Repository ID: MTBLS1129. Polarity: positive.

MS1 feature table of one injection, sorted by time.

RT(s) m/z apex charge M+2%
442 186.981 3.5e3 - -
442 471.334 3.1e3 - -
442 400.274 4.4e3 - -
443 482.325 3.0e3 - -
443 261.130 5.9e3 - -
443 516.382 3.2e3 1 -
444 472.359 4.7e3 - -
444 478.327 9.4e3 1 -
444 184.984 8.2e3 - -
444 494.312 4.6e3 1 -
444 735.416 1.6e4 1 16
444 496.339 1.5e4 1 -
444 217.104 7.1e3 - -
444 461.289 3.3e3 - -
444 751.396 3.2e3 - -
444 518.319 2.9e3 - -
444 413.271 7.3e3 - -
444 398.761 3.5e3 - -
445 337.104 3.7e3 - -
445 813.688 3.4e3 - -
445 575.507 3.2e3 - -
445 354.288 4.3e3 - -
445 229.139 5.7e3 - -
445 359.240 3.3e3 - -
446 538.385 2.2e4 1 -
446 560.372 8.1e3 1 -
446 730.523 4.9e3 - -
446 546.485 1.7e4 - -
446 163.097 2.9e3 - -
447 506.492 8.7e3 1 -
447 293.224 9.2e3 1 -
447 383.165 7.2e3 1 -
447 832.588 6.8e3 - -
447 435.180 6.7e3 1 -
447 261.130 5.8e3 - -
447 752.529 5.0e3 1 99
447 767.570 5.0e3 - -
447 735.396 4.0e3 - -
447 259.170 3.9e3 - -
447 482.414 3.1e3 - -
447 115.053 2.9e3 - -
448 351.218 1.7e4 1 -
448 828.548 1.1e4 - -
448 518.358 9.7e3 1 -
448 768.571 6.3e3 - -
448 772.608 4.5e3 - -
448 805.551 4.1e3 - -
448 259.166 3.8e3 - -
448 453.155 3.5e3 - -
448 452.171 3.0e3 - -
448 128.061 3.0e3 - -
448 389.174 2.9e3 - -
448 757.553 5.3e3 - -
448 236.067 3.0e3 - -
448 480.341 9.1e3 - -
448 445.332 3.6e3 - -
449 305.245 1.2e4 - -
449 400.304 3.6e3 - -
449 310.308 3.7e3 - -
449 824.547 3.1e3 - -
449 284.910 3.1e3 - -
449 679.414 5.0e3 1 -
450 413.272 7.4e3 - -
450 229.143 5.3e3 - -
450 256.263 1.7e4 - -
450 217.104 6.6e3 - -
450 149.082 4.6e3 - -
450 460.280 4.5e3 - -
450 133.063 4.1e3 - -
450 142.984 4.5e3 - -
450 321.214 2.1e4 - -
450 338.341 1.1e4 - -
450 151.033 8.2e3 - -
450 319.196 6.1e3 - -
450 136.085 4.1e3 - -
450 132.055 3.4e3 - -
450 147.090 3.0e3 - -
451 166.106 4.0e3 - -
451 359.242 3.6e3 - -
451 165.113 3.0e3 - -
451 384.305 3.0e3 - -
451 909.538 2.9e3 - -
451 146.980 5.2e3 - -
451 185.113 5.1e3 - -
451 472.362 4.0e3 - -
451 437.191 3.6e3 - -
451 625.517 3.6e3 - -
452 343.285 1.8e4 1 -
452 352.174 6.6e3 - -
452 378.297 5.8e3 - -
452 255.232 3.4e3 - -
452 219.210 8.2e3 - -
452 311.151 7.5e3 1 39
452 354.173 3.2e3 - -
452 334.204 3.1e3 - -
452 261.130 5.6e3 - -
453 735.674 1.6e4 - -
453 755.488 4.4e3 - -
453 718.572 4.3e3 - -
453 742.775 1.0e4 - -
453 796.542 8.3e3 - -
453 368.198 2.2e4 2 -
453 714.737 2.0e4 - -
453 510.451 1.9e4 1 -
453 159.076 1.6e4 - -
453 721.185 1.5e4 - -
453 473.416 1.4e4 - -
453 377.185 1.4e4 2 -
453 325.138 8.5e3 1 -
453 753.359 8.2e3 1 45
453 804.399 8.0e3 1 -
453 529.252 6.7e3 - -
453 378.185 6.7e3 2 -
453 360.210 5.9e3 2 -
453 721.558 3.8e3 - -
453 264.268 3.2e3 - -
454 585.316 3.3e3 - -
454 577.519 6.9e3 - -
454 757.377 3.1e3 - -
454 563.263 3.0e3 - -
454 435.285 2.9e3 - -
455 833.586 6.5e3 - -
455 277.178 5.1e3 - -
455 633.517 4.7e3 1 -
455 601.516 3.4e3 - -
455 188.084 3.2e3 - -
455 193.121 3.1e3 - -
455 437.301 2.1e4 1 -
455 327.216 2.1e4 1 15
455 359.166 1.8e4 - -
455 712.452 1.7e4 1 -
455 669.417 1.4e4 1 -
455 147.044 1.3e4 - -
455 207.138 1.3e4 1 -
455 732.553 1.2e4 - -
455 627.532 1.1e4 1 -
455 813.681 9.6e3 1 21
455 687.386 9.5e3 1 51
455 739.394 9.3e3 - -
455 603.533 8.9e3 1 -
455 605.549 8.8e3 1 -
455 703.844 7.1e3 - -
455 217.158 6.9e3 - -
455 245.224 6.8e3 - -
455 128.061 6.6e3 - -
455 203.179 6.3e3 - -
455 223.167 6.0e3 - -
455 365.161 5.8e3 - -
455 131.085 5.6e3 - -
455 249.185 5.6e3 - -
455 367.191 5.3e3 2 -
455 594.483 5.1e3 1 -
455 177.164 5.1e3 - -
455 209.153 4.9e3 - -
455 135.117 4.8e3 - -
455 165.055 4.5e3 - -
455 171.116 4.4e3 - -
455 121.100 4.4e3 - -
455 191.179 4.3e3 - -
455 433.194 4.1e3 - -
455 346.271 3.9e3 - -
455 625.519 3.9e3 1 -
455 189.126 3.7e3 - -
455 137.132 3.6e3 - -
455 755.370 3.5e3 - -
455 105.070 3.4e3 - -
455 167.105 3.4e3 - -
455 161.094 3.4e3 - -
455 151.148 3.3e3 - -
455 527.320 3.1e3 - -
455 689.555 3.1e3 - -
455 163.147 3.0e3 - -
455 145.100 3.0e3 - -
455 118.065 2.2e4 - -
455 785.581 1.4e4 - -
455 850.554 1.2e4 - -
455 752.524 8.7e3 - -
455 782.847 7.7e3 - -
455 794.572 6.8e3 1 -
455 411.180 6.7e3 1 -
455 115.053 6.3e3 - -
455 261.127 6.2e3 - -
455 365.167 5.5e3 - -
455 91.054 4.2e3 - -
455 675.434 4.1e3 - -
455 575.502 3.9e3 - -
455 629.545 3.7e3 1 -
455 720.551 3.7e3 - -
455 358.153 3.5e3 - -
455 763.603 3.1e3 - -
455 175.145 3.0e3 - -
455 129.069 3.0e3 - -
456 769.582 4.8e3 - -
456 876.570 4.6e3 - -
456 770.608 4.6e3 - -
456 721.575 4.3e3 - -
456 774.545 4.2e3 - -
456 536.466 3.9e3 - -
456 675.548 3.1e3 - -
456 417.199 3.7e3 - -
456 218.151 3.3e3 - -
456 502.328 7.7e3 1 -
456 730.523 5.1e3 - -
457 313.272 1.3e4 1 -
457 731.368 5.8e3 1 -
457 283.282 5.3e3 - -
457 738.466 3.8e3 1 -
457 171.141 3.7e3 - -
457 722.515 3.6e3 - -
457 625.520 3.6e3 - -
457 425.287 1.6e4 1 -
457 166.102 3.6e3 - -
457 482.354 3.5e3 - -
457 343.787 9.1e3 - -
458 445.335 3.4e3 - -
458 142.987 3.2e3 - -
458 166.106 4.1e3 - -
458 284.910 3.1e3 - -
459 174.127 3.5e3 - -
459 743.528 3.5e3 - -
459 546.485 1.3e4 1 -
459 369.210 1.2e4 - -
459 149.081 4.8e3 - -
459 359.244 4.0e3 - -
459 385.180 3.9e3 - -
459 247.167 3.9e3 - -
459 751.409 3.5e3 - -
459 370.208 3.0e3 - -
459 387.182 1.8e4 1 36
459 437.195 5.1e3 - -
459 236.073 3.2e3 - -
460 375.225 1.8e4 - -
460 506.357 5.3e3 1 -
460 375.229 1.6e4 - -
460 261.130 6.4e3 - -
461 498.449 6.1e3 1 -
461 792.582 5.1e3 - -
461 743.548 4.4e3 - -
461 713.437 4.2e3 - -
461 182.962 4.0e3 - -
461 575.501 3.5e3 - -
461 259.242 3.0e3 - -
461 850.551 2.2e4 1 -
461 319.193 1.8e4 1 -
461 459.284 1.7e4 - -
461 779.537 1.2e4 - -
461 876.569 9.4e3 1 18
461 666.476 8.3e3 1 -
461 725.830 8.0e3 - -
461 848.537 6.6e3 1 -
461 189.163 4.6e3 - -
461 341.163 4.1e3 - -
461 207.172 4.0e3 - -
461 147.115 3.9e3 - -
461 376.317 3.8e3 - -
461 764.542 3.4e3 - -
461 599.500 3.3e3 - -
461 808.872 3.2e3 - -
461 303.215 3.2e3 - -
461 791.560 3.0e3 - -
461 805.552 2.2e4 - -
461 782.845 2.2e4 1 -
461 335.165 1.6e4 1 -
461 752.526 1.3e4 1 -
461 794.571 1.2e4 1 -
461 481.265 1.1e4 1 -
461 723.495 7.9e3 - -
461 740.554 7.9e3 - -
461 835.657 7.5e3 1 -
461 854.561 6.9e3 - -
461 450.291 6.8e3 1 -
461 161.132 6.1e3 - -
461 175.147 5.9e3 - -
461 755.538 5.7e3 - -
461 371.261 5.5e3 - -
461 793.546 5.0e3 - -
461 639.388 4.8e3 - -
461 360.220 4.8e3 - -
461 469.230 4.3e3 - -
461 193.159 4.3e3 - -
461 341.159 4.1e3 - -
461 707.372 3.8e3 - -
461 625.512 3.7e3 - -
461 163.147 3.7e3 - -
461 179.141 3.6e3 - -
461 362.244 3.2e3 - -
462 325.212 1.6e4 1 -
462 413.266 1.1e4 - -
462 344.238 5.3e3 - -
462 393.198 4.6e3 - -
462 802.513 4.3e3 1 -
462 722.503 4.1e3 - -
462 353.297 3.0e3 - -
462 626.395 5.3e3 - -
462 645.297 3.0e3 - -
462 457.346 4.6e3 - -
462 565.313 4.2e3 - -
463 357.298 5.4e3 - -
463 169.025 3.6e3 - -
463 623.315 1.2e4 1 -
463 447.249 9.6e3 - -
463 494.317 7.5e3 - -
463 583.327 6.3e3 - -
463 909.539 3.5e3 1 -
463 407.255 7.8e3 1 -
464 429.302 3.5e3 - -
464 720.574 3.5e3 - -
464 218.148 3.0e3 - -
464 359.238 4.8e3 - -
464 415.232 3.9e3 - -
464 719.577 3.5e3 - -
464 185.118 6.2e3 - -
464 485.358 5.4e3 1 -
464 445.331 4.1e3 - -
464 399.254 2.9e3 - -
465 621.434 1.1e4 1 -
465 489.361 7.0e3 - -
465 460.281 4.8e3 - -
466 371.266 3.9e3 - -
466 769.573 3.0e3 - -
466 625.512 2.9e3 - -
466 814.684 3.3e3 - -
467 833.584 4.6e3 - -
467 882.494 3.6e3 1 -
467 369.341 3.2e3 - -
467 492.346 3.0e3 - -
467 247.163 3.0e3 - -
467 560.414 3.1e3 - -
467 406.261 5.5e3 - -
467 236.073 4.0e3 - -
468 210.127 8.3e3 1 -
468 574.383 1.8e4 1 -
468 445.336 4.0e3 - -
468 584.474 3.8e3 - -
468 163.099 3.7e3 - -
468 104.106 5.4e3 - -
468 628.535 3.6e3 - -
468 539.484 2.9e3 - -
468 331.262 1.7e4 1 -
468 489.362 7.2e3 - -
468 437.188 4.7e3 - -
468 387.183 3.7e3 - -
468 720.553 3.5e3 - -
468 362.237 3.3e3 - -
469 375.227 9.2e3 - -
469 540.446 4.5e3 1 -
469 583.320 3.9e3 - -
469 438.500 3.1e3 - -
469 534.390 3.0e3 - -
469 247.241 6.8e3 - -
469 91.008 3.1e3 - -
469 265.253 1.7e4 - -
469 379.280 1.6e4 1 -
469 812.614 7.0e3 - -
469 471.331 4.1e3 - -
470 536.371 2.1e4 - -
470 265.250 1.4e4 - -
470 484.473 3.9e3 - -
470 558.351 8.7e3 - -
470 229.139 7.2e3 - -
470 496.419 3.8e3 - -
470 501.374 3.5e3 - -
471 578.417 1.5e4 1 -
471 351.226 1.1e4 - -
471 600.399 7.3e3 1 -
471 538.343 6.8e3 1 -
471 366.189 3.1e3 - -
471 768.573 1.4e4 - -
471 774.543 5.4e3 - -
471 345.210 4.9e3 - -
471 854.567 4.8e3 - -
471 218.148 3.4e3 - -
471 740.529 3.0e3 - -
471 457.348 4.5e3 1 -
471 583.328 3.3e3 - -
472 812.603 7.1e3 - -
472 460.287 4.1e3 - -
472 866.524 3.3e3 - -
472 371.100 7.7e3 1 -
472 229.142 6.7e3 - -
472 248.055 3.3e3 - -
472 559.130 1.4e4 1 34
472 100.956 7.1e3 - -
472 355.068 6.8e3 1 -
472 167.987 4.6e3 - -
472 69.994 4.1e3 - -
472 909.531 3.7e3 - -
472 248.059 3.4e3 - -
472 814.687 3.2e3 - -
473 868.543 7.4e3 - -
473 752.518 8.2e3 - -
473 91.505 1.5e4 - -
473 165.989 1.0e4 - -
473 824.551 7.7e3 - -
473 774.536 6.1e3 - -
473 162.102 3.5e3 - -
473 894.557 3.4e3 - -
473 836.653 3.2e3 - -
474 867.539 1.8e4 - -
474 99.512 1.2e4 - -
